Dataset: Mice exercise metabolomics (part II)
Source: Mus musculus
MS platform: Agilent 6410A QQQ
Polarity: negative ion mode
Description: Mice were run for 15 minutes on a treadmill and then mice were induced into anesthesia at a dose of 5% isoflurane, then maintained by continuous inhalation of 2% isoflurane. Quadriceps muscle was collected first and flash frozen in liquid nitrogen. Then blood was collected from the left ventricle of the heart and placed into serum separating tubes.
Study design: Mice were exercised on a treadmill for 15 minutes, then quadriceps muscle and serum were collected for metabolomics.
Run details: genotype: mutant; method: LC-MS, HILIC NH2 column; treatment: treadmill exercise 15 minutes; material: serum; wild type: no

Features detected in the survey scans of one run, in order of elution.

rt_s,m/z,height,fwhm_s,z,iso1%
1883,209.937,1.2e3,20,-,-
1884,258.924,2.5e3,20,-,-
1884,330.980,7.9e2,8,-,-
1885,234.004,8.7e2,20,-,-
1886,325.022,1.8e3,24,-,-
1886,233.928,1.7e3,33,-,-
1887,199.173,1.1e3,22,-,-
1887,124.013,9.4e2,10,-,-
1888,208.073,2.2e3,20,-,-
1888,284.273,9.0e2,4,-,-
1888,136.894,8.3e2,15,-,-
1890,274.054,1.4e3,20,-,-
1891,330.922,1.6e3,75,-,-
1891,230.991,8.6e2,13,-,-
1894,234.925,1.7e3,16,-,-
1894,241.221,8.9e2,17,-,-
1896,283.267,3.0e3,37,1,22
1896,345.098,1.2e3,10,-,-
1896,287.913,8.7e2,7,-,-
1896,250.981,8.2e2,14,-,-
1897,59.016,1.1e3,41,-,-
1897,364.892,1.1e3,41,-,-
1897,174.958,8.5e2,4,-,-
1897,130.994,7.8e2,7,-,-
1902,208.078,2.3e3,8,-,-
1902,119.030,1.5e3,5,-,-
1902,312.918,1.4e3,5,-,-
1902,173.965,7.9e2,5,-,-
1903,154.955,2.8e3,5,-,-
1903,285.108,2.7e3,11,-,-
1903,197.817,1.3e3,5,-,-
1903,115.085,1.1e3,5,-,-
1903,124.016,7.8e2,5,-,-
1904,157.132,2.6e3,5,-,-
1904,256.246,1.3e3,4,-,-
1905,176.054,2.8e3,5,-,-
1905,199.179,9.4e2,8,-,-
1905,195.820,9.1e2,5,-,-
1905,121.039,8.0e2,5,-,-
1906,193.062,2.1e3,10,-,-
1909,263.064,1.4e3,10,-,-
1909,272.891,1.1e3,11,-,-
1909,196.906,9.5e2,4,-,-
1909,130.997,9.3e2,4,-,-
1910,233.930,1.5e3,8,-,-
1910,272.885,1.2e3,17,-,-
1911,312.911,2.0e3,21,-,-
1911,208.075,1.8e3,20,-,-
1911,121.034,8.2e2,14,-,-
1912,283.268,2.8e3,10,-,-
1912,173.959,8.1e2,6,-,-
1913,171.141,1.6e3,24,-,-
1914,288.911,2.7e3,8,-,-
1914,197.811,1.7e3,18,-,-
1915,143.111,1.7e3,33,-,-
1915,234.925,1.4e3,6,-,-
1915,364.891,1.1e3,27,-,-
1915,199.173,1.0e3,15,-,-
1917,211.068,8.2e2,13,-,-
1918,274.055,1.7e3,56,-,-
1918,256.239,1.3e3,25,-,-
1919,193.059,1.8e3,4,-,-
1920,124.012,9.8e2,24,-,-
1920,230.988,9.1e2,13,-,-
1920,130.994,8.2e2,12,-,-
1921,235.186,1.2e3,26,-,-
1921,316.066,7.9e2,17,-,-
1922,209.072,1.1e3,19,-,-
1922,341.036,7.9e2,16,-,-
1923,241.219,8.5e2,18,-,-
1925,285.103,3.4e3,158,-,-
1926,232.999,1.1e3,6,-,-
1928,283.268,3.1e3,16,-,-
1928,285.106,2.9e3,13,-,-
1929,288.914,3.1e3,34,-,-
1929,121.032,9.8e2,17,-,-
1932,233.927,1.6e3,62,-,-
1932,59.017,1.1e3,56,-,-
1933,339.038,1.3e3,76,-,-
1933,180.992,8.2e2,10,-,-
1934,195.814,1.6e3,51,-,-
1934,417.077,1.4e3,45,-,-
1934,235.186,1.1e3,9,-,-
1934,725.997,8.8e2,71,1,68
1938,287.911,1.2e3,10,-,-
1938,129.095,9.6e2,64,-,-
1938,271.160,8.4e2,37,-,-
1939,261.060,3.5e3,62,-,-
1939,312.910,1.9e3,29,-,-
1939,256.236,1.1e3,5,-,-
1940,194.909,2.4e3,51,-,-
1940,171.140,1.7e3,10,-,-
1940,286.102,7.8e2,10,-,-
1941,292.896,8.0e2,12,-,-
1942,199.174,1.2e3,33,-,-
1942,265.150,9.0e2,27,-,-
1942,173.960,8.7e2,27,-,-
1942,332.918,8.4e2,23,-,-
1943,197.811,1.9e3,12,-,-
1943,115.080,1.5e3,37,-,-
1943,314.911,8.3e2,14,-,-
1944,325.022,1.9e3,67,-,-
1944,197.809,1.7e3,23,-,-
1944,330.923,1.5e3,41,-,-
1944,235.183,1.3e3,24,-,-
1944,257.926,8.6e2,13,-,-
1945,256.239,2.0e3,38,-,-
1947,208.074,2.1e3,31,-,-
1949,180.994,1.0e3,22,-,-
1950,288.912,2.7e3,24,-,-
1950,336.901,1.4e3,52,-,-
1950,326.028,8.5e2,17,-,-
1952,287.916,1.1e3,14,-,-
1952,327.021,8.5e2,32,-,-
1953,227.204,1.4e3,170,-,-
1953,230.991,9.6e2,14,-,-
1954,271.087,9.4e2,50,-,-
1954,195.034,8.0e2,11,-,-
1955,417.073,1.4e3,21,-,-
1955,364.891,1.0e3,64,-,-
1956,345.093,1.1e3,49,-,-
1956,330.085,7.8e2,57,-,-
1957,209.070,1.1e3,62,-,-
1958,314.908,9.2e2,25,-,-
1958,253.019,8.2e2,10,-,-
1959,280.987,8.9e2,26,-,-
1960,234.926,1.9e3,53,-,-
1961,199.808,1.1e3,55,-,-
1961,121.034,1.0e3,8,-,-
1962,193.057,2.2e3,97,-,-
1963,345.095,1.1e3,6,-,-
1963,271.090,1.0e3,37,-,-
1964,177.044,1.3e3,63,-,-
1965,134.897,1.9e3,131,-,-
1965,136.939,1.1e3,72,-,-
1966,208.076,2.1e3,9,-,-
1967,250.042,8.7e2,39,-,-
1967,225.087,8.4e2,10,-,-
1967,284.268,7.9e2,19,-,-
1968,261.057,3.5e3,9,-,-
1968,197.813,1.6e3,11,-,-
1968,272.888,1.1e3,21,-,-
1968,744.956,8.8e2,241,-,-
1969,265.150,1.0e3,33,-,-
1969,235.186,1.0e3,11,-,-
1970,345.091,1.5e3,69,-,-
1971,261.061,3.1e3,14,-,-
1971,134.895,1.6e3,9,-,-
1972,174.958,8.5e2,20,-,-
1972,196.906,8.0e2,58,-,-
1973,283.267,3.2e3,117,-,-
1973,234.924,1.6e3,11,-,-
1974,336.901,1.3e3,87,-,-
1974,160.843,8.2e2,40,-,-
1975,230.987,9.2e2,34,-,-
1976,287.913,1.2e3,40,-,-
1976,235.184,1.1e3,65,-,-
1976,272.886,1.0e3,26,-,-
1978,199.172,9.8e2,16,-,-
1978,330.081,8.3e2,28,-,-
1979,330.922,1.4e3,49,-,-
1979,284.272,8.5e2,16,-,-
1980,232.997,1.1e3,13,-,-
1980,129.095,8.1e2,17,-,-
1980,230.992,8.0e2,11,-,-
1981,287.916,9.4e2,13,-,-
1982,234.927,1.3e3,10,-,-
1982,330.977,8.2e2,30,-,-
1982,292.895,8.0e2,30,-,-
1983,329.097,8.8e2,54,-,-
1984,326.031,9.5e2,60,-,-
1984,173.959,9.1e2,28,-,-
1987,257.927,8.3e2,62,-,-
1988,241.219,8.8e2,29,-,-
1989,180.992,8.1e2,40,-,-
1989,160.845,7.9e2,19,-,-
1991,234.923,1.3e3,11,-,-
1993,339.037,1.5e3,114,-,-
1994,194.909,2.0e3,86,-,-
1996,230.989,9.0e2,29,-,-
1997,312.911,1.7e3,90,-,-
1997,417.075,1.7e3,72,-,-
1997,209.938,1.4e3,129,-,-
1997,177.045,1.2e3,27,-,-
1998,130.996,9.8e2,87,-,-
1998,341.038,9.0e2,32,-,-
1999,272.890,9.9e2,12,-,-
1999,276.052,9.3e2,6,-,-
2002,380.980,7.8e2,24,-,-
2003,250.045,1.1e3,22,-,-
2004,271.088,9.6e2,35,-,-
2004,196.908,8.9e2,29,-,-
2004,272.885,8.1e2,33,-,-
2005,233.005,8.8e2,10,-,-
2009,199.808,1.2e3,53,-,-
2010,195.813,1.7e3,52,-,-
2011,176.046,2.3e3,9,-,-
2011,177.042,8.6e2,13,-,-
2011,271.159,8.0e2,10,-,-
2012,265.150,1.1e3,55,-,-
